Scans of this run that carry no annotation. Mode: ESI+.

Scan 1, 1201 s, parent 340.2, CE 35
127.1 ... 15
145.1 ... 31
217.1 ... 12
219.2 ... 12
230.9 ... 137
248.4 ... 129
249.0 ... 999
266.2 ... 17
304.4 ... 30
305.1 ... 54
320.2 ... 18
321.7 ... 40
322.6 ... 397
330.0 ... 15

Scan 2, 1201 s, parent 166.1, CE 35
120.0 ... 999
124.0 ... 51
125.0 ... 24
138.1 ... 12
145.3 ... 22
148.0 ... 18
149.0 ... 56
154.1 ... 14

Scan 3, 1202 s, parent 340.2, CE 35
145.0 ... 26
217.1 ... 10
231.0 ... 107
248.9 ... 999
266.1 ... 13
295.3 ... 11
304.5 ... 13
305.1 ... 42
308.1 ... 18
320.4 ... 11
321.5 ... 34
322.6 ... 377
324.4 ... 11
331.4 ... 13

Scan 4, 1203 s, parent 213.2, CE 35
85.0 ... 256
109.1 ... 138
111.1 ... 299
121.2 ... 95
133.1 ... 93
137.2 ... 180
149.1 ... 105
153.1 ... 496
157.1 ... 305
169.2 ... 550
173.2 ... 166
179.1 ... 160
193.2 ... 999
195.1 ... 187

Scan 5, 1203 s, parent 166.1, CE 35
120.1 ... 999
124.1 ... 69
125.1 ... 28
138.1 ... 12
145.3 ... 24
148.0 ... 30
149.2 ... 53
154.1 ... 21

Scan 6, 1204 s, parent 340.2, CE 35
145.0 ... 24
231.1 ... 69
235.1 ... 15
249.0 ... 999
250.1 ... 15
266.1 ... 14
295.1 ... 13
304.9 ... 28
307.2 ... 47
320.6 ... 13
321.4 ... 72
322.1 ... 30
322.8 ... 367
329.6 ... 13

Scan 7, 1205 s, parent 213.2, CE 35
85.1 ... 231
88.1 ... 101
109.1 ... 121
111.1 ... 284
127.1 ... 91
133.1 ... 100
137.1 ... 147
153.1 ... 389
157.1 ... 298
169.2 ... 460
173.2 ... 167
179.1 ... 90
193.1 ... 999
195.1 ... 224

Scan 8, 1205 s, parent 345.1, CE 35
167.1 ... 35
227.0 ... 155
229.1 ... 44
241.2 ... 371
259.1 ... 168
271.2 ... 251
283.2 ... 57
299.2 ... 43
301.1 ... 999
325.2 ... 67
326.5 ... 53
327.3 ... 174
328.1 ... 84
336.2 ... 44

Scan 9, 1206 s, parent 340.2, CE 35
145.0 ... 29
231.1 ... 69
248.4 ... 117
249.1 ... 999
250.0 ... 25
266.2 ... 15
305.1 ... 13
307.1 ... 65
308.3 ... 22
309.3 ... 16
321.3 ... 62
322.1 ... 36
322.8 ... 366
323.9 ... 14

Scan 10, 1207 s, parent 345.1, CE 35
227.1 ... 141
229.1 ... 37
241.2 ... 309
259.2 ... 230
271.1 ... 268
283.3 ... 63
299.1 ... 45
300.3 ... 43
301.2 ... 999
324.4 ... 42
325.2 ... 44
326.4 ... 48
327.2 ... 195
328.3 ... 61

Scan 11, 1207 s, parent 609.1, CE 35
255.2 ... 201
256.6 ... 86
257.2 ... 999
431.1 ... 11
433.2 ... 137

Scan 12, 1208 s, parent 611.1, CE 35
255.2 ... 75
257.1 ... 999
258.1 ... 83
259.2 ... 68
433.1 ... 65
434.1 ... 15
435.2 ... 61
566.2 ... 11

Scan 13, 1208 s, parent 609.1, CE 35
255.1 ... 400
256.3 ... 83
257.1 ... 999
258.2 ... 135
431.1 ... 44
433.1 ... 144
434.1 ... 24
564.2 ... 13

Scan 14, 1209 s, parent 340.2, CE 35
145.1 ... 24
231.1 ... 72
249.0 ... 999
266.1 ... 19
305.0 ... 14
308.2 ... 12
322.1 ... 82
322.8 ... 239

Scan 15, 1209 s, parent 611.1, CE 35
255.1 ... 87
257.1 ... 999
258.1 ... 88
259.2 ... 57
433.1 ... 62
434.2 ... 16
435.2 ... 64

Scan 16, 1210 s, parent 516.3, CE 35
193.2 ... 752
209.3 ... 212
211.2 ... 453
423.0 ... 194
439.3 ... 415
441.1 ... 363
459.2 ... 640
471.2 ... 992
472.3 ... 521
484.3 ... 838
495.4 ... 288
496.2 ... 999
497.3 ... 207
498.2 ... 396

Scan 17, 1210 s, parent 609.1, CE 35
255.2 ... 396
256.3 ... 98
257.2 ... 999
258.1 ... 145
431.1 ... 46
432.4 ... 22
433.2 ... 135
434.3 ... 23
591.2 ... 16

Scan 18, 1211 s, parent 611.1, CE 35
255.2 ... 87
257.2 ... 999
258.2 ... 89
259.2 ... 56
433.2 ... 67
434.2 ... 17
435.2 ... 65

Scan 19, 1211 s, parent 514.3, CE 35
191.2 ... 414
193.2 ... 876
209.3 ... 425
211.2 ... 371
439.1 ... 765
441.1 ... 280
457.1 ... 620
459.1 ... 645
469.3 ... 270
470.4 ... 294
482.2 ... 323
494.1 ... 999
495.5 ... 299
496.3 ... 699

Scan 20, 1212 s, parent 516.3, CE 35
191.0 ... 150
193.2 ... 573
209.2 ... 175
211.3 ... 417
395.1 ... 148
439.1 ... 590
441.1 ... 282
459.1 ... 582
471.3 ... 698
472.4 ... 464
484.1 ... 771
496.1 ... 999
497.3 ... 207
498.3 ... 540

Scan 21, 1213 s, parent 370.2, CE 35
159.1 ... 18
177.1 ... 138
233.3 ... 28
282.2 ... 19
295.1 ... 12
317.3 ... 12
325.2 ... 13
335.1 ... 999
349.6 ... 16
350.3 ... 19
351.4 ... 49
352.0 ... 40
352.8 ... 704
361.1 ... 15

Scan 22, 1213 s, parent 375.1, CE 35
163.1 ... 60
199.1 ... 999
241.2 ... 131
271.2 ... 34
295.2 ... 32
299.3 ... 47
329.2 ... 86
339.3 ... 74
343.2 ... 41
355.3 ... 28
357.1 ... 274
358.4 ... 45
365.2 ... 27
365.9 ... 25

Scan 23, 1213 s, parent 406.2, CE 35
131.1 ... 44
207.0 ... 38
209.1 ... 999
227.2 ... 45
288.1 ... 100
320.3 ... 54
321.4 ... 34
361.2 ... 45
362.3 ... 119
370.5 ... 43
388.2 ... 130
389.5 ... 60
396.0 ... 39
397.0 ... 94

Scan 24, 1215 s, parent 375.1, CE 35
163.0 ... 53
199.1 ... 999
241.2 ... 142
271.2 ... 32
291.2 ... 30
295.3 ... 47
299.3 ... 35
329.2 ... 100
339.2 ... 69
343.4 ... 38
356.5 ... 94
357.2 ... 253
358.3 ... 84
365.4 ... 38

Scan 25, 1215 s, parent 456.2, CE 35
315.2 ... 999
410.2 ... 27
411.3 ... 69
428.3 ... 527
438.3 ... 35
439.3 ... 370

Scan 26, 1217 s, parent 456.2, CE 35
315.3 ... 999
410.2 ... 26
411.3 ... 67
428.3 ... 527
438.4 ... 42
439.3 ... 382

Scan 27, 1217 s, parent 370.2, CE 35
177.1 ... 126
233.2 ... 113
295.1 ... 56
324.1 ... 57
325.1 ... 167
335.2 ... 970
338.4 ... 53
349.3 ... 44
350.4 ... 86
351.6 ... 80
352.7 ... 999
354.3 ... 41
359.9 ... 51
360.7 ... 45

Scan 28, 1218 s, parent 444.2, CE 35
264.6 ... 128
265.2 ... 257
308.8 ... 274
367.2 ... 556
398.1 ... 99
399.3 ... 104
400.3 ... 93
412.1 ... 176
424.4 ... 130
426.6 ... 999
427.5 ... 117
428.1 ... 172
433.9 ... 92
434.8 ... 149

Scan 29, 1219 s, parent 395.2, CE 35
129.0 ... 113
148.0 ... 117
231.0 ... 185
232.2 ... 119
249.0 ... 999
289.1 ... 189
305.1 ... 90
341.1 ... 82
349.2 ... 239
359.0 ... 268
363.3 ... 89
375.2 ... 98
376.2 ... 176
377.1 ... 623

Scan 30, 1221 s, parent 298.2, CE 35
119.1 ... 42
136.1 ... 25
253.2 ... 27
255.3 ... 29
256.4 ... 28
269.3 ... 24
277.5 ... 25
279.5 ... 58
280.2 ... 128
280.9 ... 999
283.2 ... 22
287.5 ... 22
289.5 ... 74
298.3 ... 22

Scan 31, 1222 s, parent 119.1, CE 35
60.0 ... 46
62.9 ... 999
69.0 ... 25
72.0 ... 29
73.0 ... 123
75.0 ... 91
90.0 ... 71
91.0 ... 141
98.4 ... 250
101.0 ... 170
102.1 ... 389
107.3 ... 148
109.9 ... 89
119.0 ... 60

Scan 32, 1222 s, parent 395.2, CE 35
129.0 ... 35
231.1 ... 29
245.2 ... 104
249.0 ... 187
289.1 ... 999
305.2 ... 21
349.2 ... 120
350.3 ... 25
351.2 ... 276
359.1 ... 40
363.2 ... 40
375.1 ... 27
376.6 ... 136
377.2 ... 70

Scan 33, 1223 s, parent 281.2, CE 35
86.1 ... 17
119.0 ... 999
134.1 ... 29
166.1 ... 12
211.2 ... 12
262.3 ... 31
263.2 ... 22
264.2 ... 15

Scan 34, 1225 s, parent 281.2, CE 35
86.1 ... 24
119.0 ... 999
134.2 ... 28
166.1 ... 19
228.4 ... 10
261.4 ... 11
262.2 ... 28
263.0 ... 25
264.1 ... 14

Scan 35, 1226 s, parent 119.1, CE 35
60.0 ... 30
63.0 ... 999
69.0 ... 33
72.1 ... 38
73.0 ... 146
75.0 ... 56
76.1 ... 28
90.0 ... 102
91.0 ... 175
98.4 ... 294
101.0 ... 281
102.0 ... 499
107.3 ... 175
110.0 ... 86

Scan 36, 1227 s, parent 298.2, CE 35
119.0 ... 60
136.1 ... 28
241.3 ... 23
253.3 ... 30
255.1 ... 24
269.3 ... 25
277.9 ... 27
279.2 ... 50
280.2 ... 201
280.9 ... 999
283.2 ... 28
288.1 ... 24
289.4 ... 32
298.0 ... 21

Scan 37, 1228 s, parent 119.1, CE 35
60.0 ... 114
63.0 ... 999
69.0 ... 95
71.9 ... 87
73.1 ... 301
75.1 ... 139
90.1 ... 156
91.1 ... 288
98.5 ... 625
101.0 ... 439
102.0 ... 801
107.2 ... 497
109.9 ... 153
118.9 ... 114

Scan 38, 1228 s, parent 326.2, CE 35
119.0 ... 659
149.3 ... 98
255.3 ... 117
280.1 ... 388
281.1 ... 999
282.3 ... 165
283.3 ... 133
284.3 ... 116
285.1 ... 117
305.0 ... 94
306.1 ... 497
307.4 ... 429
308.2 ... 559
317.0 ... 185

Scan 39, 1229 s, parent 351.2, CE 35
124.1 ... 14
144.1 ... 100
206.1 ... 59
208.1 ... 999
209.1 ... 13
319.2 ... 140
331.3 ... 31
333.2 ... 12
337.2 ... 13

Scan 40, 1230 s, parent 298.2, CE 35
241.2 ... 33
253.1 ... 37
256.1 ... 53
257.1 ... 40
269.3 ... 36
270.4 ... 34
277.8 ... 49
279.7 ... 88
280.8 ... 999
282.1 ... 38
283.2 ... 45
286.3 ... 63
288.1 ... 32
289.0 ... 74

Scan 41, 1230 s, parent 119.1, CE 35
60.1 ... 139
62.9 ... 698
69.0 ... 155
73.1 ... 272
75.0 ... 188
90.1 ... 263
91.1 ... 450
98.3 ... 948
100.9 ... 787
102.0 ... 999
107.2 ... 741
108.0 ... 136
110.1 ... 414
118.9 ... 122

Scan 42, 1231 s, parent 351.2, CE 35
124.1 ... 13
144.0 ... 103
206.2 ... 72
208.1 ... 999
209.2 ... 126
318.1 ... 11
319.2 ... 131
320.2 ... 18
331.4 ... 24
332.2 ... 12
337.2 ... 11

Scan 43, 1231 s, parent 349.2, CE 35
142.0 ... 96
144.1 ... 49
204.2 ... 26
206.1 ... 529
208.1 ... 999
317.2 ... 193
329.3 ... 35
331.2 ... 34
335.3 ... 20

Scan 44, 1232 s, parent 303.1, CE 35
243.2 ... 112
257.2 ... 275
258.1 ... 92
261.2 ... 191
262.2 ... 101
269.1 ... 109
271.1 ... 185
275.3 ... 148
282.2 ... 175
283.2 ... 185
285.1 ... 999
286.2 ... 113
291.2 ... 150
292.8 ... 199

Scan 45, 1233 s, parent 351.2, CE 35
124.2 ... 11
144.1 ... 104
206.1 ... 68
207.4 ... 58
208.1 ... 999
209.2 ... 129
304.3 ... 10
318.2 ... 21
319.3 ... 133
320.2 ... 24
331.2 ... 23
333.1 ... 10
337.2 ... 14

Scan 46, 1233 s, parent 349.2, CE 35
124.1 ... 10
142.1 ... 103
144.1 ... 46
204.2 ... 29
206.2 ... 518
208.1 ... 999
317.3 ... 206
329.2 ... 29
331.2 ... 34
335.3 ... 18

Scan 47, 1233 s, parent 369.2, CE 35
205.2 ... 171
207.2 ... 156
265.1 ... 211
323.2 ... 120
324.2 ... 168
327.1 ... 191
337.1 ... 622
347.6 ... 148
349.2 ... 592
350.6 ... 176
351.3 ... 999
352.4 ... 165
359.4 ... 229
360.3 ... 164

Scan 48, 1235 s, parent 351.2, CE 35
124.1 ... 12
144.1 ... 96
206.1 ... 74
208.0 ... 999
209.2 ... 123
289.2 ... 20
304.3 ... 11
318.3 ... 24
319.2 ... 119
320.2 ... 18
331.2 ... 25
332.2 ... 11
333.2 ... 13
337.3 ... 14

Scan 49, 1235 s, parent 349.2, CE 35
142.1 ... 107
144.2 ... 54
159.2 ... 13
204.2 ... 25
206.1 ... 527
208.1 ... 999
287.3 ... 35
299.2 ... 23
317.1 ... 190
329.3 ... 30
331.2 ... 51
335.2 ... 22

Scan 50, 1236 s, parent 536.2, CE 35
319.3 ... 13
321.3 ... 25
337.1 ... 11
339.2 ... 23
341.2 ... 20
486.3 ... 87
503.2 ... 39
504.2 ... 157
516.2 ... 48
518.2 ... 999
519.0 ... 22

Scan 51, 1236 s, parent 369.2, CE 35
205.3 ... 72
288.3 ... 102
297.4 ... 73
323.3 ... 134
324.3 ... 88
327.2 ... 225
328.3 ... 101
332.7 ... 73
337.4 ... 328
345.2 ... 81
349.1 ... 561
351.2 ... 999
352.1 ... 99
360.2 ... 230

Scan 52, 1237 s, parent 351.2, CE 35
144.1 ... 106
145.1 ... 26
206.2 ... 89
207.3 ... 47
208.2 ... 999
209.2 ... 112
231.0 ... 20
249.0 ... 20
289.3 ... 87
317.0 ... 47
318.4 ... 27
319.2 ... 124
331.2 ... 42
333.2 ... 31

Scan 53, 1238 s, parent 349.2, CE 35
142.0 ... 99
144.2 ... 53
159.2 ... 49
201.2 ... 32
204.3 ... 25
206.1 ... 539
208.2 ... 999
257.2 ... 31
287.2 ... 167
299.2 ... 98
305.1 ... 73
317.3 ... 196
329.2 ... 48
331.1 ... 132

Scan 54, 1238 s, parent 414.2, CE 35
252.2 ... 392
301.2 ... 305
302.3 ... 80
323.2 ... 305
341.0 ... 271
349.2 ... 106
350.5 ... 83
351.3 ... 125
368.4 ... 180
369.3 ... 80
379.1 ... 999
396.3 ... 285
397.1 ... 215
404.9 ... 73

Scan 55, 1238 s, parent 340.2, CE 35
105.1 ... 40
127.0 ... 38
231.1 ... 324
248.9 ... 152
266.2 ... 17
287.1 ... 200
305.0 ... 999
322.3 ... 30

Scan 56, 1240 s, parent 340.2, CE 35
105.1 ... 36
127.1 ... 44
231.0 ... 327
248.5 ... 43
249.1 ... 110
266.2 ... 18
287.1 ... 194
296.9 ... 11
305.0 ... 999
322.4 ... 18

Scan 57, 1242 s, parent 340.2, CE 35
105.1 ... 37
127.1 ... 48
231.0 ... 322
248.4 ... 21
249.0 ... 101
266.1 ... 15
287.2 ... 191
304.9 ... 999

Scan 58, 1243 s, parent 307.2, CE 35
109.1 ... 384
127.1 ... 227
145.0 ... 999
176.1 ... 21
204.3 ... 13
233.1 ... 18
262.3 ... 13
278.5 ... 12
279.2 ... 18
287.3 ... 13
288.4 ... 29
289.2 ... 59
290.1 ... 13
295.5 ... 15

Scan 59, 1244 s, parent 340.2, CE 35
105.0 ... 43
127.1 ... 47
231.0 ... 335
248.3 ... 24
249.1 ... 133
266.1 ... 13
287.2 ... 201
304.9 ... 999

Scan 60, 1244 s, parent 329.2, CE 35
167.1 ... 640
185.1 ... 835
207.4 ... 220
255.4 ... 198
283.2 ... 225
284.7 ... 379
297.2 ... 295
299.2 ... 279
308.6 ... 303
309.4 ... 302
310.7 ... 635
311.4 ... 999
312.6 ... 355
313.4 ... 209

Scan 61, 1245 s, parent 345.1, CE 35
206.1 ... 50
227.1 ... 16
259.2 ... 70
271.2 ... 48
283.3 ... 18
301.2 ... 999
307.8 ... 14
313.2 ... 14
321.1 ... 15
327.2 ... 23

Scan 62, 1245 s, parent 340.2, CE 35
105.1 ... 49
127.1 ... 40
231.0 ... 344
232.1 ... 13
248.3 ... 26
249.0 ... 118
266.1 ... 14
287.1 ... 212
288.2 ... 11
304.3 ... 110
305.0 ... 999
306.1 ... 65

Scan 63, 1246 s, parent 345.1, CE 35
206.2 ... 54
227.1 ... 19
259.3 ... 76
271.2 ... 42
283.3 ... 21
301.2 ... 999
307.9 ... 12
313.1 ... 11
320.7 ... 15
327.4 ... 16

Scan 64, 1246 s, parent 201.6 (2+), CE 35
181.1 ... 999
189.8 ... 597
198.7 ... 14
201.6 ... 13

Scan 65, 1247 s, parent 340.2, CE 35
105.0 ... 36
127.1 ... 35
231.0 ... 280
232.2 ... 12
248.9 ... 114
266.1 ... 10
287.1 ... 173
304.9 ... 999
306.0 ... 45

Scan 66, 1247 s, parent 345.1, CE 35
206.2 ... 60
227.2 ... 26
241.2 ... 11
259.2 ... 63
271.2 ... 44
283.3 ... 25
301.2 ... 999
308.0 ... 10
327.3 ... 13

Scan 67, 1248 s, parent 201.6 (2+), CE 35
181.1 ... 999
189.8 ... 822
198.6 ... 20
201.5 ... 16

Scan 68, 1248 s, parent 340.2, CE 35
105.0 ... 42
127.1 ... 35
128.1 ... 31
231.1 ... 188
232.1 ... 286
249.0 ... 76
250.1 ... 125
287.6 ... 127
288.2 ... 155
304.2 ... 25
305.4 ... 478
306.1 ... 999
321.2 ... 25
323.1 ... 55

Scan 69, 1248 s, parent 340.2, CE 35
127.1 ... 29
231.0 ... 100
233.2 ... 462
235.2 ... 33
251.1 ... 57
254.2 ... 34
283.2 ... 31
284.2 ... 54
287.1 ... 75
289.1 ... 73
296.1 ... 108
305.0 ... 999
306.4 ... 190
307.0 ... 331

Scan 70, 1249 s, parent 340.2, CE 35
105.0 ... 39
127.0 ... 37
231.0 ... 298
232.2 ... 16
248.3 ... 24
249.0 ... 98
266.1 ... 16
287.1 ... 180
288.2 ... 14
303.5 ... 12
304.9 ... 999
306.0 ... 49

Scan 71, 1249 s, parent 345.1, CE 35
206.2 ... 48
227.2 ... 23
259.3 ... 68
271.2 ... 36
283.2 ... 19
301.2 ... 999
327.2 ... 10

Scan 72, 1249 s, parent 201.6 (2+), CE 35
181.1 ... 999
189.8 ... 665
198.7 ... 19
201.5 ... 12

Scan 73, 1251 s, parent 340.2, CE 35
105.0 ... 39
127.0 ... 44
231.0 ... 303
232.1 ... 14
248.2 ... 16
249.1 ... 116
266.2 ... 15
287.1 ... 176
288.2 ... 16
304.9 ... 999
305.9 ... 54
321.3 ... 21

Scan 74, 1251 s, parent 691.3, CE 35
303.2 ... 112
321.2 ... 140
323.2 ... 89
341.1 ... 189
343.2 ... 85
639.2 ... 122
650.4 ... 99
651.3 ... 470
652.5 ... 80
653.3 ... 135
659.3 ... 74
670.7 ... 444
671.4 ... 999
673.3 ... 176

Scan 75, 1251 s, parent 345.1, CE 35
206.1 ... 50
227.2 ... 35
241.2 ... 10
259.2 ... 74
271.3 ... 45
283.2 ... 17
301.1 ... 999
321.1 ... 11
323.2 ... 16
325.4 ... 11
327.4 ... 18

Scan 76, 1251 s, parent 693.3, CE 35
303.2 ... 95
305.3 ... 148
323.2 ... 352
342.2 ... 91
343.2 ... 332
640.1 ... 87
641.2 ... 165
652.2 ... 401
653.2 ... 613
654.2 ... 107
661.3 ... 108
672.4 ... 868
673.4 ... 999
674.3 ... 108

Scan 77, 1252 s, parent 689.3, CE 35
303.3 ... 125
319.2 ... 73
321.3 ... 198
339.2 ... 113
341.1 ... 218
637.2 ... 161
649.2 ... 359
650.5 ... 79
651.3 ... 380
657.4 ... 84
668.6 ... 186
669.3 ... 999
670.7 ... 163
671.4 ... 297

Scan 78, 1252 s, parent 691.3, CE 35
303.3 ... 77
321.2 ... 129
323.2 ... 80
341.1 ... 178
639.2 ... 132
650.5 ... 157
651.3 ... 498
652.3 ... 91
653.2 ... 167
669.3 ... 231
670.4 ... 301
671.3 ... 999
672.2 ... 110
673.3 ... 160

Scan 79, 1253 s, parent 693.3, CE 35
305.3 ... 133
323.3 ... 222
341.1 ... 55
342.1 ... 55
343.1 ... 242
640.3 ... 98
641.4 ... 109
652.2 ... 264
653.2 ... 484
654.3 ... 73
661.4 ... 63
672.3 ... 551
673.3 ... 999
674.3 ... 74

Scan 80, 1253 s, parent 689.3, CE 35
303.2 ... 151
319.2 ... 68
321.2 ... 256
323.2 ... 70
339.1 ... 91
341.2 ... 204
637.2 ... 135
649.1 ... 330
651.2 ... 379
653.3 ... 63
657.2 ... 107
669.3 ... 999
670.8 ... 163
671.4 ... 263

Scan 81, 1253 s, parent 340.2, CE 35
105.0 ... 49
127.0 ... 50
231.1 ... 408
249.0 ... 205
266.1 ... 19
287.1 ... 226
304.4 ... 188
305.0 ... 999
321.5 ... 10
322.3 ... 27

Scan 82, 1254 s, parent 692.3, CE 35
303.2 ... 167
321.3 ... 234
323.2 ... 188
341.1 ... 382
343.2 ... 193
639.1 ... 152
640.1 ... 167
651.2 ... 453
652.2 ... 621
653.3 ... 159
654.4 ... 167
671.4 ... 682
672.4 ... 999
674.2 ... 221

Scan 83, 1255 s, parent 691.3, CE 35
303.2 ... 83
321.2 ... 136
323.2 ... 98
341.0 ... 184
639.2 ... 144
650.4 ... 143
651.2 ... 526
652.3 ... 108
653.2 ... 165
669.3 ... 239
670.5 ... 327
671.3 ... 999
672.3 ... 122
673.3 ... 176

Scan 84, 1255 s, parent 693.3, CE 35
305.2 ... 122
322.4 ... 44
323.2 ... 223
341.1 ... 47
342.4 ... 78
343.2 ... 249
641.1 ... 119
652.2 ... 186
653.3 ... 578
654.3 ... 58
661.2 ... 79
672.3 ... 405
673.3 ... 999
674.3 ... 70

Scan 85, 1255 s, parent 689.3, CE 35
303.2 ... 131
321.3 ... 272
323.3 ... 78
339.1 ... 159
341.2 ... 253
637.1 ... 140
649.2 ... 332
650.6 ... 86
651.3 ... 364
657.3 ... 89
668.8 ... 426
669.4 ... 999
670.7 ... 157
671.3 ... 380

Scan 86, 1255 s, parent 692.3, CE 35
303.2 ... 83
321.2 ... 102
322.2 ... 94
323.3 ... 146
341.2 ... 157
342.1 ... 146
640.1 ... 178
651.2 ... 109
652.3 ... 583
654.3 ... 102
660.3 ... 129
671.6 ... 301
672.4 ... 999
674.3 ... 239

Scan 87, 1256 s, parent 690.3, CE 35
303.3 ... 63
321.3 ... 102
322.3 ... 91
339.3 ... 75
341.2 ... 122
342.3 ... 63
638.1 ... 80
649.6 ... 107
650.3 ... 196
652.2 ... 303
658.5 ... 74
670.2 ... 999
671.4 ... 67
672.3 ... 449

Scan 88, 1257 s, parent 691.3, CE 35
303.2 ... 79
321.1 ... 153
323.2 ... 99
341.2 ... 159
639.2 ... 134
650.5 ... 139
651.3 ... 541
652.2 ... 93
653.2 ... 173
669.3 ... 229
670.4 ... 314
671.4 ... 999
672.4 ... 144
673.4 ... 137

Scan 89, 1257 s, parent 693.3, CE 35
305.2 ... 129
323.2 ... 255
342.2 ... 71
343.2 ... 270
640.2 ... 80
641.2 ... 136
652.2 ... 220
653.1 ... 566
654.2 ... 75
661.3 ... 70
672.3 ... 454
673.3 ... 999
674.3 ... 101
675.3 ... 68

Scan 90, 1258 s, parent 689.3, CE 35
303.3 ... 118
319.3 ... 84
321.3 ... 182
339.1 ... 117
341.1 ... 178
637.1 ... 158
649.3 ... 301
650.5 ... 77
651.3 ... 397
657.3 ... 104
668.5 ... 178
669.3 ... 999
670.4 ... 118
671.3 ... 458

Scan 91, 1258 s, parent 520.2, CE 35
475.3 ... 14
487.2 ... 95
488.2 ... 999
500.2 ... 45

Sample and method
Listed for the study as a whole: Medicago truncatula, blank sample
MS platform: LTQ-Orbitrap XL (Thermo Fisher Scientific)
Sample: treatment: 18O-labeled; tissue: shoot; organism: Medicago truncatula
Dataset: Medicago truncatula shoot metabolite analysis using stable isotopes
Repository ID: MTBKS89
